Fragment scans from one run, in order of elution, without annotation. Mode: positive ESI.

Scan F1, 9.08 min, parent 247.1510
169.0617 4
165.0908 25
148.0617 30
125.0630 7
124.0595 100
116.9512 4
107.0308 10

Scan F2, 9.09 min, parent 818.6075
818.6060 81
761.5418 16
760.5334 53
759.5330 100
637.5499 4
636.5425 11
635.5383 36
615.5637 2
614.5570 7
613.5552 17
184.0532 18
146.9570 30
128.1149 2
87.0668 2
86.0649 5
85.0680 5
83.0509 2
71.0495 2

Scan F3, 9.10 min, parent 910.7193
910.7175 100
908.7242 3
908.5859 3
907.7144 2
907.6217 3
907.5765 1
846.6312 2
775.5537 2
769.5987 2
768.5795 2
711.5479 2
668.6226 2
667.6090 2
588.5402 1
577.3087 2
576.3089 1
547.3491 1
504.6759 2
437.1833 2
293.1993 2
290.1443 1
221.0998 2
217.0963 1
201.1458 1
184.0526 2
183.0430 2
132.0746 7
104.0764 14

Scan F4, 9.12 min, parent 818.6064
818.6069 75
762.5414 2
761.5366 17
760.5363 48
759.5330 100
637.5464 4
636.5411 17
635.5391 32
614.5566 7
613.5549 13
184.0531 14
147.9593 2
146.9567 22
86.0636 8
85.0672 3

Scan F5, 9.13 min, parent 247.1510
166.0913 7
165.0917 11
159.0677 5
148.0625 26
125.0609 5
124.0586 100
107.0320 7

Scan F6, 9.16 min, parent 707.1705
707.1701 100
704.5786 1
431.0826 1
361.0155 1
357.0589 2
356.0642 1
355.0573 1
313.2597 1
184.8696 1
123.0141 1

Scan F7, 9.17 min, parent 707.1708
707.1702 100
356.0644 1
355.0638 1
313.2589 1
223.0448 1

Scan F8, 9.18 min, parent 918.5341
918.5334 72
903.5214 5
832.5745 3
818.6113 4
816.5974 7
773.5215 3
757.5194 4
680.4648 2
655.5663 3
645.2313 4
644.2373 5
643.2288 23
642.2292 5
627.2169 8
626.2200 10
625.2213 53
617.3091 4
616.3069 10
593.1968 5
497.3042 6
307.9635 3
306.9686 16
305.9700 100
303.9757 4
289.9709 6
288.9628 4
184.0526 4
104.0763 6

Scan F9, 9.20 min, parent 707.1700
707.1701 100
705.5076 3
705.4127 3
705.3201 3
704.6638 1
619.2786 1
607.4064 2
551.4938 1
517.3147 1
495.2581 2
451.3297 1
393.1916 1
389.2564 2
384.3633 2
383.3549 1
371.1517 1
357.0664 1
349.1494 1
339.1322 2
325.1384 1
313.2630 9
309.1142 2
225.0467 2
148.0987 2
123.0170 2
83.0520 2

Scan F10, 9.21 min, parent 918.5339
918.5357 72
916.5337 5
903.5178 5
816.5972 6
773.5197 5
759.5310 3
649.5224 3
645.2278 4
644.2339 8
643.2291 23
642.2233 3
627.2211 10
626.2254 16
625.2236 59
618.3037 3
617.3033 5
616.3043 13
612.5251 3
593.2068 3
582.2011 3
497.3027 5
307.9772 7
306.9677 19
305.9699 100
303.9739 5
289.9723 6
288.9668 4
104.0783 4

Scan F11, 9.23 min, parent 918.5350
918.5327 73
916.5303 6
915.7374 5
904.5273 3
903.5197 6
818.6041 5
816.6035 4
757.5179 6
649.5116 4
644.2314 6
643.2322 18
642.2242 5
627.2168 10
626.2225 17
625.2213 55
617.3037 7
616.3076 13
593.1868 5
539.2242 4
497.2953 5
307.9767 6
306.9731 18
305.9693 100
303.9756 7
290.9744 3
289.9738 4
184.0545 5
104.0792 4

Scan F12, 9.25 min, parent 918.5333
918.5342 72
916.7589 3
916.5376 6
915.7549 4
904.5342 4
903.5187 7
816.5889 7
773.5047 4
758.5247 4
757.5096 5
644.2371 6
643.2330 21
642.2210 7
633.5208 3
627.2237 14
626.2272 17
625.2231 48
617.3069 8
616.3021 12
583.2169 4
307.9742 4
306.9701 15
305.9699 100
303.9784 8
289.9718 8
207.9809 3
104.0772 7
86.0626 3

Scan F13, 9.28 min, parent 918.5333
918.5380 62
916.5355 4
915.7554 3
904.5308 6
903.5206 7
817.5886 3
773.5172 3
759.5276 3
757.5304 3
645.2332 4
644.2347 5
643.2335 22
642.2188 3
627.2138 8
626.2295 12
625.2189 51
617.3068 4
616.3046 13
583.2051 3
497.3023 4
307.9739 7
306.9701 17
305.9695 100
303.9767 4
289.9711 6
288.9607 3
184.0490 3
104.0759 5

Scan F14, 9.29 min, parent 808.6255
808.6277 14
806.6970 12
805.7273 3
805.6820 3
759.5375 4
669.6057 3
668.6050 18
667.5975 25
665.5845 3
417.3177 3
416.3209 3
415.3193 8
405.2563 3
392.2851 3
384.3537 2
384.3257 3
307.2895 3
284.8018 2
253.2776 3
197.0552 6
196.0534 66
185.0547 8
184.0526 100
147.0911 2
128.1153 5
98.0662 4
93.0366 2
85.0671 5

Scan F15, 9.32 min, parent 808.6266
808.6311 26
806.6692 12
806.6119 8
805.6794 6
669.6194 6
668.6042 17
667.6052 43
666.5853 4
665.5909 5
522.3993 4
493.2472 3
423.1937 4
419.2588 5
416.3196 5
415.3120 19
392.2879 3
384.3137 5
197.0583 11
196.0536 81
185.0562 7
184.8696 4
184.0524 100
183.1872 3
147.0917 3
146.9566 5
128.1165 9
121.0754 4
98.0657 3

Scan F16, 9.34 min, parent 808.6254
808.6342 23
806.6772 10
805.6984 6
796.6202 5
760.5378 3
759.5357 6
669.6060 5
668.6022 15
667.6044 48
665.5946 4
419.2382 4
416.3162 5
415.3127 21
392.2866 8
383.3560 4
251.1171 4
198.0718 3
197.0547 7
196.0536 100
184.0526 98
175.1327 4
155.1561 4
128.1156 5
121.0718 4
109.0713 3
99.0874 6
98.0648 5
85.0671 4

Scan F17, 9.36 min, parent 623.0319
623.0322 100
558.0147 31
541.0102 10
540.0041 93
478.9839 4
477.9849 30
475.9920 19
457.9804 7
455.9841 17
415.9672 10
413.9727 15
395.9597 4
393.9633 19
353.9461 5
351.9524 7
333.9393 4
331.9446 9
329.9494 4
289.9309 7
125.9647 3

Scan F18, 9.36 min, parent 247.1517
245.1295 4
166.0965 4
165.0902 18
148.0632 38
125.0624 5
124.0590 100
107.0296 9
106.0560 4
83.0238 5

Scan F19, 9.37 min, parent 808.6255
808.6320 25
806.7067 14
806.6323 6
805.6800 10
805.5172 4
796.6274 4
760.5425 5
759.5338 6
669.6115 6
668.6030 24
667.6047 40
665.5910 4
437.1922 3
416.3169 7
415.3105 18
384.3176 6
383.3641 3
295.1343 4
197.0551 8
196.0537 83
185.0544 5
184.0536 100
183.1945 4
146.9567 5
128.1172 7
98.0643 5
86.0616 3
85.0687 6

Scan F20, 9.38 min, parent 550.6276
550.6275 100
548.6143 2
548.3385 1
547.5165 1
547.4312 1
547.3882 1
535.5969 2
534.6140 1
423.1918 1
391.2808 1
381.1776 1
339.1884 1
333.1954 1
309.1559 1
309.1080 1
298.3380 5
297.3220 1
296.3205 4
293.1183 1
281.0833 1
277.1231 1
265.1040 1
263.1130 1
249.0970 1
219.0806 1
184.8644 1
179.0436 1
119.0573 1

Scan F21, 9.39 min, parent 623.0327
623.0320 100
558.0140 25
541.0082 7
540.0040 78
477.9859 29
475.9908 18
457.9777 5
455.9833 14
415.9659 10
413.9716 12
393.9641 17
373.9557 4
351.9516 6
333.9407 4
331.9447 10
290.9145 4
289.9309 7

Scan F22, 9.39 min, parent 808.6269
808.6285 14
806.6904 10
806.5111 3
805.6882 6
805.5033 3
796.6258 3
669.6110 3
668.6065 16
667.6048 40
665.5901 3
419.2488 5
417.3207 3
416.3155 13
415.3116 11
393.2896 3
385.3214 3
284.8035 3
235.1170 3
197.0609 5
196.0540 79
185.0539 4
184.0523 100
146.9561 3
135.0910 3
128.1166 8
109.0702 3
98.0659 4
85.0682 8

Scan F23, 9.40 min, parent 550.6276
550.6283 100
548.3942 1
534.6042 1
523.2651 1
491.4130 1
435.1948 1
432.2665 1
374.2216 1
352.1306 1
298.3320 2
297.3284 2
296.3198 10
296.1888 1
277.1310 1
267.1101 2
265.1632 1
253.0947 1
249.0957 1
239.2243 1
221.0985 1
207.0837 1
197.0531 1
184.0504 1
177.0681 1
137.0301 1
123.0160 1
95.0545 1
91.0245 1

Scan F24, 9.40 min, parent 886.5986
884.7062 18
884.5892 9
883.7252 7
883.6812 5
883.5708 7
882.7133 4
820.6150 21
819.6122 46
818.6055 100
781.5912 6
761.5391 9
760.5387 34
759.5352 87
702.6188 7
701.6106 8
636.5456 9
635.5396 12
614.5609 6
613.5596 8
415.3065 5
359.2870 6
322.3033 5
321.3078 5
184.0533 20
146.9571 12
104.0764 7
86.0628 8
85.0676 6

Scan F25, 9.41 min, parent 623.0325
623.0320 100
559.0211 4
558.0159 26
541.0057 10
540.0043 81
478.9815 4
477.9849 31
475.9900 18
457.9780 5
455.9851 16
415.9678 12
413.9721 10
393.9635 17
353.9453 4
351.9525 6
331.9440 8
289.9321 6

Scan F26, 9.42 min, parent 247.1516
165.0919 3
148.0624 22
135.9437 3
125.0622 8
124.0595 100
108.0326 3
107.0305 15
84.0306 3
79.0230 4

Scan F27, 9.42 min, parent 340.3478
340.3493 100
338.3409 11
338.1556 6
320.1524 7
296.3197 16
280.1107 8
255.1066 6
216.1177 5
209.0601 9
184.8706 6
183.0427 7
149.0716 6
116.0789 9
109.0734 10
107.0567 9

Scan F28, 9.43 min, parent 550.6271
550.6267 100
548.4886 1
547.4086 2
547.3190 1
547.2419 1
534.5923 2
347.1620 1
321.1234 1
309.1202 1
298.3347 3
297.3189 3
296.3201 9
296.2425 1
293.1251 1
277.1261 1
268.2882 1
265.0882 1
251.1093 1
237.0923 1
221.0564 1
219.0802 1
209.0616 1
197.0613 1
191.0447 1
184.8658 1
165.0640 1
123.0178 2
91.0216 1

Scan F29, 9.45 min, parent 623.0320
623.0314 100
558.0159 24
541.0077 12
540.0030 80
478.9766 4
477.9854 33
475.9889 18
457.9749 5
455.9836 14
415.9656 12
413.9707 10
393.9642 18
351.9525 4
333.9389 4
331.9449 10
289.9314 5
269.9244 5

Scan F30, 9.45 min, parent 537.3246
535.2892 3
517.2787 3
500.2749 14
499.2719 81
497.2771 5
422.2281 5
421.2248 14
383.1708 6
367.1716 3
366.1633 21
365.1591 100
327.1089 6
311.2831 6
311.0978 2
310.0975 19
309.0934 76
284.8011 2
284.2880 4
283.2699 5
282.2683 11
281.2819 4
271.0398 3
256.2490 7
254.0313 6
253.0274 51
251.1094 3
237.0950 4
184.8661 3

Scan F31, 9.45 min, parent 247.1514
189.0912 7
165.0874 3
149.0647 4
148.0631 20
125.0614 7
124.0590 100
120.0506 3
109.0275 3
107.0306 12
93.0330 3

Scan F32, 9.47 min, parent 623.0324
623.0316 100
559.0184 4
558.0155 29
541.0069 12
540.0043 93
478.9879 4
477.9843 30
475.9888 19
457.9783 6
455.9832 15
415.9678 11
413.9714 14
393.9633 17
353.9498 4
351.9495 6
331.9459 10
311.9353 4
289.9314 6

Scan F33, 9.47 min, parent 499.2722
499.2705 100
497.3603 7
497.2689 16
497.2285 5
441.2190 5
353.1922 5
325.1129 4
296.1402 4
291.1438 4
284.8032 5
283.1051 4
269.1227 4
267.1090 7
255.1084 5
254.8839 4
253.1246 6
252.8597 7
251.1024 8
237.0960 7
212.9883 4
197.0593 4
193.0647 5
184.8707 9
181.0627 20
179.0461 5
177.0649 4
158.9411 7
123.0097 5

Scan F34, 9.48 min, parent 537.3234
535.3200 12
535.2863 19
500.2747 24
499.2754 91
497.2672 9
477.2917 11
423.2050 7
421.2283 17
383.1726 25
366.1633 20
365.1602 100
327.1048 11
311.2822 26
310.0937 7
309.0939 80
299.2989 15
284.2861 8
283.2506 24
282.2673 25
271.0375 9
264.2555 8
256.2486 25
254.0332 9
253.0271 60
238.0980 7
237.0959 7
235.1182 8
184.8662 10

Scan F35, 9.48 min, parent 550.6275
550.6271 100
548.4063 1
547.3979 1
534.5535 1
493.2293 1
491.2483 1
489.4213 1
419.1786 1
321.1155 1
307.1534 1
300.3129 1
299.3426 1
298.3325 3
296.3191 7
293.1643 1
284.8008 1
271.1033 1
268.2889 1
237.0939 1
235.1170 1
223.0806 1
209.0599 2
191.0462 1
184.8683 1
181.0634 1
179.0841 1
164.0573 1
123.0124 2

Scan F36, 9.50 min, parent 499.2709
499.2714 100
497.2716 26
497.2236 7
441.2918 6
389.2222 6
366.1451 6
310.1176 6
309.1581 9
295.1407 11
293.1494 6
291.1438 8
284.7964 18
255.1199 7
251.1085 12
251.0692 8
247.1133 5
237.0934 8
235.1144 5
223.0764 6
209.0575 8
193.0636 13
184.8685 12
181.0662 13
179.0848 5
179.0427 6
149.0741 5
123.0540 5
123.0135 22

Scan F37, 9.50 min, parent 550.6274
550.6263 100
548.6113 1
548.5200 1
548.4075 1
548.3715 1
547.3646 1
547.3082 1
325.1496 1
323.1102 1
307.1410 1
298.3322 3
297.3247 1
296.3185 5
281.1195 1
279.1082 1
277.1292 1
237.0932 1
221.1016 1
211.0764 1
209.0993 1
209.0595 1
205.1024 1
192.0578 1
181.0609 1
181.0243 1
177.0653 1
124.9946 1
85.0657 1

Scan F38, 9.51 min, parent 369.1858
367.2017 88
367.1664 89
311.1751 56
295.1364 57
281.1210 33
238.0955 37
237.0930 91
223.0767 50
209.0604 49
207.0819 36
197.0613 35
195.0809 55
193.0614 36
184.8674 100
181.0605 54
173.1157 37
167.0531 32
165.0322 46
123.0161 33

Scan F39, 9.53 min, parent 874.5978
874.5940 31
872.7383 8
872.6490 8
872.5852 8
871.7448 10
870.7298 7
819.6070 9
818.6102 20
814.5815 9
813.5776 9
788.5676 5
787.5663 15
760.5447 9
759.5267 18
690.5876 6
689.5836 10
687.6227 4
686.6132 9
685.6189 4
668.6057 11
667.6035 27
635.5358 4
613.5538 4
447.2879 4
207.9795 100
127.1196 4
120.9387 6
85.0673 4

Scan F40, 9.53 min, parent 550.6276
550.6267 100
548.4318 1
547.4299 1
547.3686 1
494.0041 1
379.1592 2
363.1762 1
341.2047 1
299.3593 1
299.3326 1
298.3354 3
297.3218 2
296.3214 7
284.7995 1
281.1274 1
279.1388 1
279.1144 1
265.0892 1
235.1166 2
223.0762 2
197.0592 2
195.0795 2
193.0650 1
184.8690 1
179.0818 1
165.0677 1
137.0315 2
123.0939 2

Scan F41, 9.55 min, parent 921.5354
921.5353 14
919.7340 3
919.5346 29
918.5333 33
905.5242 7
904.5192 9
903.5216 10
646.2349 3
645.2326 13
644.2354 17
643.2318 41
642.2241 8
628.2246 13
627.2214 36
626.2233 40
625.2222 100
624.2152 3
616.3079 7
593.1956 6
583.2135 5
497.3072 3
307.9705 5
306.9708 17
305.9690 76
303.9723 3
289.9722 4
146.9549 3
104.0759 3

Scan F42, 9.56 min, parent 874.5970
874.6000 41
872.7385 12
872.6539 11
872.5817 5
871.7354 18
870.7323 5
820.6093 3
819.6172 15
818.6107 23
814.5825 5
813.5778 14
788.5668 7
787.5659 15
769.6309 5
760.5343 6
759.5280 15
690.5967 5
689.5890 13
686.6219 7
685.6088 5
668.6048 18
667.6053 23
635.5338 5
208.9788 3
207.9799 100
146.9566 6
120.9390 7
85.0696 3

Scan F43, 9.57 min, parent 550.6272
550.6265 100
547.3463 1
534.5856 1
494.0225 1
489.3472 1
355.2149 1
355.1779 1
349.1464 1
323.1383 1
307.1440 2
298.3347 2
297.3177 2
296.3187 4
295.1340 1
293.1235 2
284.8002 1
277.1270 1
247.1173 1
237.0925 1
221.0960 2
193.0662 1
191.0933 1
184.8691 1
179.0835 1
179.0458 1
177.0681 1
163.0465 1
143.0592 1

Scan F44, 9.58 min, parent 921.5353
921.5311 10
919.5380 24
918.7527 3
918.5359 31
905.5230 9
904.5300 7
903.5277 14
757.5246 4
646.2361 3
645.2321 16
644.2303 20
643.2313 42
642.2227 11
628.2273 14
627.2233 42
626.2256 43
625.2216 100
617.3119 3
616.3100 6
595.1934 5
593.1937 9
584.2102 3
583.2133 3
565.2016 4
539.2190 3
497.3055 3
306.9719 14
305.9697 64

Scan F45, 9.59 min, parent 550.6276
550.6274 100
547.3951 1
534.5974 1
489.2333 1
395.2139 1
381.1831 1
349.1539 1
337.1924 1
323.1313 2
307.1073 1
299.3380 1
298.3367 3
296.3193 5
295.1397 1
293.1226 1
277.1303 2
269.1208 1
265.1262 1
251.1104 2
237.0933 1
223.0796 1
195.0774 1
195.0472 1
193.0625 1
191.0472 1
181.0639 2
163.0500 2
123.0112 1

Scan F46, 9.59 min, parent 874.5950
874.5987 34
872.7340 16
872.6555 11
871.7483 12
819.6110 12
818.6058 24
814.5771 5
813.5825 14
788.5718 5
787.5701 15
760.5372 6
759.5380 14
707.5895 4
690.5883 5
689.5867 13
687.6176 6
686.6160 6
685.6158 4
669.6079 5
668.6069 11
667.6062 24
635.5481 6
360.2917 3
284.7994 3
207.9796 100
184.0525 4
146.9589 6
85.0671 4

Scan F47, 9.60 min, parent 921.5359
921.5380 10
919.5397 25
918.5316 24
905.5273 5
904.5269 8
903.5198 11
816.5911 3
646.2307 4
645.2320 13
644.2349 18
643.2322 41
642.2224 6
629.2220 4
628.2204 10
627.2206 32
626.2236 37
625.2213 100
617.3107 3
616.3032 4
595.1979 4
593.1984 5
583.2066 4
565.1970 4
307.9719 3
306.9709 12
305.9689 61
289.9752 6
104.0751 5

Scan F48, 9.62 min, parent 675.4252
675.4243 100
673.5091 4
672.5533 2
575.4236 2
550.5544 3
549.5446 2
541.3574 3
503.3974 2
483.2537 1
473.3591 1
463.2220 1
386.1733 1
383.3606 2
373.1844 1
369.1839 1
358.1933 2
357.2025 2
343.2021 2
339.1928 2
311.2827 1
235.1153 1
219.1199 2
209.0565 2
199.0934 2
183.0404 2
165.0638 1
161.1084 2
123.0153 4

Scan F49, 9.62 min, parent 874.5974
874.5997 43
872.7442 13
872.6584 16
872.5828 7
871.7435 18
871.6567 5
871.5200 4
870.7081 5
819.6115 11
818.6125 23
814.5771 9
813.5795 13
788.5633 5
787.5588 13
760.5314 5
759.5270 24
690.5885 6
689.5870 16
686.6100 8
685.6079 9
668.6028 14
667.6022 30
613.5529 4
216.9044 5
207.9797 100
184.0543 5
146.9590 7
120.9374 11

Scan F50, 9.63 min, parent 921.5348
921.5339 14
919.5411 19
918.5342 20
906.5325 3
905.5297 6
904.5282 8
903.5235 9
646.2302 5
645.2338 12
644.2344 19
643.2305 41
642.2215 8
629.2321 2
628.2197 10
627.2197 35
626.2234 42
625.2207 100
617.3052 3
616.3041 6
594.1951 3
593.1975 6
583.2105 6
565.1965 7
497.3053 2
307.9724 3
306.9727 10
305.9687 57
207.9797 3

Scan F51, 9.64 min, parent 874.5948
874.6011 37
872.7432 15
872.6579 13
872.5827 8
871.7381 15
870.7295 5
819.6117 9
818.6092 22
814.5815 5
813.5781 12
788.5712 4
787.5670 11
760.5361 8
759.5406 15
690.5910 9
689.5844 11
686.6197 7
685.6164 7
668.6052 17
667.6022 29
665.5843 6
635.5376 5
207.9798 100
184.0488 5
146.9582 4
141.1394 4
99.0853 7
85.0667 5

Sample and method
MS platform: maXis
Run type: standard
Study: Soft Coral Lobophytum in Sabang Island 2020
Tags: Soft Coral, Diterpene, Cembranoids
Repository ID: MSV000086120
